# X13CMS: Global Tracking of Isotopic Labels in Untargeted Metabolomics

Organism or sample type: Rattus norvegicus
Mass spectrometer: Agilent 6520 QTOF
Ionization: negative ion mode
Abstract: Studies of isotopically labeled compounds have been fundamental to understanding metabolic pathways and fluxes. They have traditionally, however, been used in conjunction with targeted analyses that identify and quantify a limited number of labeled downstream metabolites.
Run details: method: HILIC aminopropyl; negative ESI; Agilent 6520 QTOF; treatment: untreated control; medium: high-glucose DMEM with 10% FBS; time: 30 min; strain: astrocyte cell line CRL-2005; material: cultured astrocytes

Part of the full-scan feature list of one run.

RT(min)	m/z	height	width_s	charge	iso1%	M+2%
18.40	420.938	2.9e4	83	-	-	-
18.40	692.042	1.2e4	43	-	-	-
18.43	116.972	3.1e5	139	-	-	-
18.48	610.054	1.6e4	36	-	-	-
18.65	256.933	1.8e4	98	-	-	-
18.67	402.034	1.6e4	34	-	-	-
18.68	364.057	3.2e4	48	-	-	-
18.70	528.059	2.2e4	52	1	25	9
18.72	446.059	3.2e4	47	-	-	-
18.73	320.033	1.4e4	39	-	-	-
18.75	282.055	3.2e4	49	-	-	-
18.75	171.027	1.9e4	62	-	-	-
18.76	156.027	3.7e4	53	1	6	-
18.80	200.053	1.7e5	47	1	8	-
18.80	190.014	1.3e4	41	-	-	-
19.00	230.063	1.7e4	30	-	-	-
19.05	259.090	7.4e4	29	1	12	-
19.06	176.009	8.0e4	51	1	6	34
19.08	249.049	1.9e4	27	1	12	-
19.08	119.049	1.8e4	41	-	-	-
19.11	131.984	2.3e4	52	-	-	-
19.12	118.051	2.9e5	34	-	-	-
19.12	74.025	5.3e4	48	-	-	-
19.12	286.100	4.8e4	19	1	13	-
19.14	108.012	2.4e4	35	-	-	-
19.16	298.113	1.9e4	22	1	14	-
19.17	330.121	1.6e4	20	1	35	11
19.23	215.033	3.7e4	22	1	9	34
19.23	221.052	1.3e4	88	-	-	-
19.26	247.040	1.8e4	79	1	16	-
19.34	391.069	1.5e4	68	1	17	-
19.55	367.024	1.5e4	65	-	-	-
19.81	309.066	2.2e4	67	-	-	-
19.87	205.017	4.7e4	63	1	8	-
19.87	313.111	2.4e4	60	1	15	-
19.89	227.064	6.7e4	73	-	-	-
19.91	285.022	1.8e4	65	-	-	-
19.91	371.069	1.6e4	38	1	17	36
19.91	604.899	1.5e4	37	-	-	-
19.94	145.061	8.8e5	60	1	6	-
19.94	203.019	1.4e5	64	1	7	-
19.95	260.978	4.4e4	53	1	7	-
19.95	127.051	2.2e4	62	-	-	-
19.95	429.027	1.6e4	38	-	-	-
19.95	376.894	1.3e4	54	-	-	-
19.97	378.892	1.6e4	56	-	-	-
19.97	546.941	1.5e4	37	-	-	-
19.97	486.985	1.3e4	38	-	-	-
19.98	318.936	2.7e4	53	-	-	-
19.98	320.934	2.7e4	54	1	7	34
20.02	181.037	7.4e4	55	-	-	-
20.02	262.976	2.9e4	55	-	-	-
20.02	183.035	2.4e4	53	-	-	-
20.09	436.850	1.9e4	55	-	-	-
20.12	554.763	1.4e4	54	-	-	-
20.14	494.808	1.7e4	56	-	-	-
20.14	496.805	1.4e4	55	-	-	-
20.17	904.510	1.4e4	57	1	29	78
20.17	552.766	1.4e4	57	-	-	-
20.19	728.639	1.3e4	53	1	38	81
20.55	796.415	1.8e4	95	-	-	-
20.62	794.419	2.0e4	94	-	-	-
20.62	792.425	1.5e4	94	-	-	-
20.86	618.546	1.3e4	91	-	-	-
21.02	558.591	1.7e4	99	-	-	-
21.02	620.543	1.2e4	90	1	43	-
21.08	34.970	2.1e4	292	-	-	-
21.16	104.035	1.6e5	61	-	-	-
21.16	500.632	2.4e4	98	-	-	-
21.16	161.993	2.3e4	61	-	-	-
21.17	564.582	1.3e4	98	-	-	-
21.34	504.626	2.4e4	96	-	-	-
21.39	208.844	1.9e4	110	-	-	-
21.41	268.799	8.9e4	105	-	-	-
21.44	270.796	5.5e4	105	-	-	-
21.44	210.841	2.6e4	113	-	-	-
21.48	560.588	2.8e4	98	1	19	85
21.50	326.758	2.7e4	97	-	-	-
21.52	386.713	1.8e4	97	-	-	-
21.53	152.883	3.8e4	114	-	-	-
21.53	272.794	1.7e4	107	-	-	-
21.56	384.716	1.9e4	95	-	-	-
21.58	502.629	3.2e4	97	-	-	-
21.59	442.674	2.4e4	95	-	-	-
21.59	328.755	2.3e4	96	-	-	-
21.59	446.668	1.8e4	96	-	-	-
21.59	324.761	1.4e4	98	-	-	-
21.61	266.802	5.3e4	106	-	-	-
21.64	444.671	2.7e4	96	-	-	-
21.67	150.886	3.8e4	114	-	-	-
21.69	96.922	3.8e4	169	-	-	-
21.73	154.880	1.4e4	114	-	-	-
21.80	92.928	3.6e5	172	-	-	-
21.80	212.838	1.3e4	109	-	-	-
21.81	94.925	2.3e5	172	-	-	-
22.03	286.770	1.8e4	53	-	-	-
22.09	284.773	2.5e4	51	-	-	-
22.11	282.776	1.5e4	49	-	-	-
22.20	132.012	3.3e4	29	1	8	5
22.30	154.061	7.8e4	73	-	-	-
22.47	300.747	1.9e4	55	-	-	-
22.53	302.744	1.4e4	56	-	-	-
22.67	292.138	4.5e4	47	1	17	-
22.67	328.115	3.2e4	46	1	18	36
22.73	316.721	1.3e4	45	-	-	-
22.78	112.896	1.8e4	46	-	-	-
22.80	110.898	7.9e4	46	-	-	-
22.81	108.901	1.1e5	48	-	-	-
22.89	293.031	2.6e4	7	-	-	-
22.91	209.079	1.5e4	10	-	-	-
22.91	326.122	1.4e4	7	-	-	-
22.92	125.000	1.5e4	8	-	-	-
22.94	89.025	6.2e6	8	1	4	1
22.94	43.020	8.7e4	8	-	-	-
22.94	179.055	2.0e4	8	-	-	-
22.95	162.956	5.1e4	8	-	-	-
22.95	164.953	2.0e4	10	-	-	-
22.97	146.982	1.1e5	10	-	-	-
22.97	217.011	6.9e4	8	-	-	-
22.97	148.980	3.7e4	10	-	-	-
22.98	171.026	9.6e4	9	-	-	-
22.98	221.011	6.1e4	6	-	-	-
22.98	187.000	3.5e4	9	-	-	-
23.00	172.985	1.3e4	52	-	-	-
23.02	201.037	2.1e5	12	1	7	2
23.05	301.093	1.5e4	15	-	-	-
23.13	141.016	2.1e5	27	-	-	-
23.13	59.015	2.1e5	43	1	3	1
23.14	156.998	9.1e4	33	1	5	-
23.30	127.000	1.2e5	52	-	-	-
23.30	102.956	3.2e4	71	-	-	-
23.39	142.974	5.2e4	53	-	-	-
23.41	173.103	8.4e4	52	-	-	-
23.47	241.090	2.0e4	53	1	12	-
23.47	118.930	1.4e4	70	-	-	-
24.02	128.959	8.7e4	53	1	3	-
24.09	112.985	1.8e5	56	1	3	-
24.09	44.999	1.6e5	68	1	2	-
24.11	264.933	1.5e4	41	1	7	-
24.11	280.907	1.3e4	40	1	9	-
24.14	218.102	1.1e5	18	1	10	2
24.14	286.089	1.6e4	17	-	-	-
24.22	278.122	1.5e4	42	-	-	-
24.35	196.021	9.6e4	24	1	8	2
24.35	211.996	4.8e4	23	-	-	-
24.44	185.993	1.5e4	40	-	-	-
24.57	257.073	1.7e4	34	1	18	-
24.60	128.035	1.1e6	32	1	6	1
24.60	295.031	7.7e4	25	1	13	-
24.60	226.010	5.6e4	32	-	-	-
24.60	446.054	1.7e4	22	-	-	-
24.61	210.037	1.0e5	33	-	-	-
24.63	279.058	1.2e5	26	1	12	2
24.66	340.104	1.3e4	31	-	-	-
25.05	156.990	1.8e5	130	1	5	-
25.13	158.988	1.5e4	127	-	-	-
25.17	320.994	1.5e4	64	-	-	-
25.22	142.019	2.0e4	207	-	-	-
25.22	238.992	1.7e4	83	-	-	-
25.32	141.016	4.2e5	213	-	-	-
25.33	223.018	2.4e4	182	-	-	-
25.88	146.100	1.8e4	72	1	11	-
25.88	213.083	1.5e4	90	1	12	-
25.89	227.099	5.8e4	75	-	-	-
25.89	243.073	2.9e4	64	-	-	-
25.94	313.182	2.0e4	45	-	-	-
25.97	145.097	2.2e5	76	-	-	-
25.99	357.168	1.7e4	88	-	-	-
26.13	325.158	1.3e4	109	-	-	-
26.55	135.029	6.2e4	126	1	6	2
26.86	131.082	1.7e4	78	-	-	-
27.05	286.059	1.8e4	71	-	-	-
28.14	99.006	1.9e4	366	-	-	-
28.22	176.982	1.3e4	376	-	-	-
28.44	217.002	4.0e4	100	-	-	-
28.52	201.024	3.3e4	98	1	22	-
29.11	290.086	2.3e4	74	-	-	-
29.46	280.102	4.1e4	77	1	13	-
29.47	195.050	2.3e4	113	-	-	-
29.52	307.113	5.9e4	60	1	16	-
31.10	299.004	1.4e4	89	1	13	-
31.23	174.991	2.0e4	131	1	7	-
31.34	217.002	1.3e5	98	-	-	-
31.48	172.957	1.4e4	204	-	-	-
31.62	203.022	1.9e4	106	-	-	-
31.69	201.024	1.1e5	101	-	-	-
31.74	202.026	2.3e4	99	-	-	-
31.79	236.991	2.4e4	106	1	26	-
32.01	159.013	1.4e4	115	-	-	-
32.66	94.981	6.2e4	301	-	-	-
32.70	76.970	1.5e4	303	-	-	-
32.88	154.011	1.4e4	8	-	-	-
32.95	287.047	1.3e4	11	1	14	-
32.96	88.041	2.0e4	17	-	-	-
32.98	132.030	4.1e5	17	1	5	1
32.98	317.043	1.4e4	5	-	-	-
32.99	301.062	5.6e4	17	1	14	-
33.09	146.046	1.9e6	19	1	6	1
33.09	337.058	2.7e4	21	-	-	-
33.10	315.077	1.5e5	18	1	15	-
33.10	102.056	8.1e4	19	1	6	-
33.12	128.035	5.2e4	19	-	-	-
33.12	331.049	4.6e4	19	1	12	7
33.12	353.031	1.4e4	22	-	-	-
33.13	228.043	2.4e4	25	-	-	-
33.27	168.027	3.8e4	32	1	7	-
33.43	662.097	7.9e4	13	1	26	6
33.45	540.050	1.5e4	13	1	22	-
33.45	160.061	1.5e4	13	-	-	-
33.66	167.020	3.0e4	17	-	-	-
34.38	242.079	1.4e5	20	1	8	-
34.38	132.030	2.6e4	17	1	6	-
34.40	96.970	4.9e4	22	-	-	-
34.40	182.058	1.6e4	22	-	-	-
34.41	244.058	6.9e4	21	-	-	-
34.41	168.042	5.5e4	21	1	5	-
34.41	78.960	1.3e4	22	-	-	-
35.34	56.997	1.2e4	371	-	-	-
35.93	175.042	1.5e4	266	-	-	-
36.10	306.075	4.0e4	50	1	14	-
36.57	355.047	1.9e4	37	-	-	-
36.62	353.047	2.6e5	35	1	21	-
36.70	308.097	6.8e4	22	1	14	4
37.24	295.041	5.5e4	21	1	13	10
37.84	172.957	2.6e4	265	-	-	-
38.09	333.089	2.2e4	19	-	-	-
38.17	526.161	4.2e4	23	1	31	11
38.37	318.075	4.3e4	15	1	16	8
38.73	210.027	1.3e4	11	-	-	-
38.76	289.100	3.0e5	17	1	18	6
38.76	333.089	1.3e5	17	1	19	8
38.76	355.071	3.1e4	19	1	23	8
38.76	667.184	3.0e4	12	1	36	17
38.84	307.110	1.7e5	15	1	19	7
39.00	161.045	1.2e5	12	1	7	1
39.09	131.035	1.4e4	13	1	10	-
39.11	147.029	2.8e4	14	1	7	-
39.25	73.030	2.1e4	25	-	-	-
39.25	99.007	1.6e4	49	-	-	-
39.26	117.019	4.2e5	16	1	5	-
39.28	139.000	1.5e4	15	-	-	-
39.34	133.014	5.5e5	19	1	5	1
39.36	115.003	3.5e4	19	1	6	-
39.54	171.005	2.1e4	14	-	-	-
39.56	103.003	2.4e4	13	-	-	-
39.59	606.070	1.9e5	15	1	20	5
39.59	628.051	2.6e4	16	1	23	10
39.61	302.531	3.2e4	16	2	23	-
39.68	425.078	1.7e5	21	1	17	-
39.68	447.059	2.1e4	20	1	20	13
39.73	427.076	2.0e4	22	-	-	-
39.78	145.013	3.1e4	14	-	-	-
39.81	110.985	3.9e4	18	-	-	-
39.83	188.964	2.0e4	9	-	-	-
39.84	78.960	2.3e4	20	-	-	-
39.87	259.021	4.1e4	25	-	-	-
39.89	565.044	9.0e4	21	1	18	6
39.92	174.937	2.6e4	17	-	-	-
39.95	523.044	1.7e4	20	1	20	21
39.97	356.988	1.3e4	15	1	11	11
40.17	98.957	3.3e4	22	-	-	-
40.17	196.923	2.9e4	21	-	-	-
40.19	96.960	7.4e5	21	-	-	-
40.19	216.908	4.1e4	18	-	-	-
40.19	79.958	3.0e4	22	-	-	-
40.20	194.927	3.1e5	20	-	-	-
40.20	314.875	1.5e4	13	-	-	-
40.26	118.942	1.6e4	30	-	-	-
40.34	88.988	6.3e4	5	-	-	-
40.36	145.013	5.0e4	26	-	-	-
40.37	133.013	4.2e4	16	1	4	-
40.58	323.026	1.6e4	17	1	14	-
40.69	346.053	4.8e4	16	1	15	-
40.69	194.906	2.6e4	60	-	-	-
40.97	165.018	8.7e4	15	1	10	1
40.97	121.029	1.4e4	16	1	10	-
41.17	172.957	3.1e4	61	-	-	-
41.28	216.980	3.9e4	23	1	11	7
41.44	112.937	1.3e4	21	-	-	-
41.51	176.936	3.5e4	22	-	-	-
41.53	78.959	1.0e5	30	-	-	-
41.53	292.921	2.7e4	15	-	-	-
41.53	314.900	1.8e4	21	-	-	-
41.53	216.927	1.8e4	27	-	-	-
41.55	96.969	3.9e5	27	1	0	1
41.55	194.945	1.4e5	19	-	-	-
41.55	174.946	6.1e4	41	-	-	-
41.56	196.900	1.5e4	34	-	-	-
41.86	252.922	1.3e4	24	-	-	-
41.98	145.013	1.5e4	41	-	-	-
42.08	194.905	2.4e4	19	-	-	-
42.37	305.066	5.0e4	24	2	26	-
42.39	611.140	2.2e5	25	1	26	14
42.39	633.122	2.9e4	28	1	28	16
42.47	194.906	3.7e4	42	-	-	-
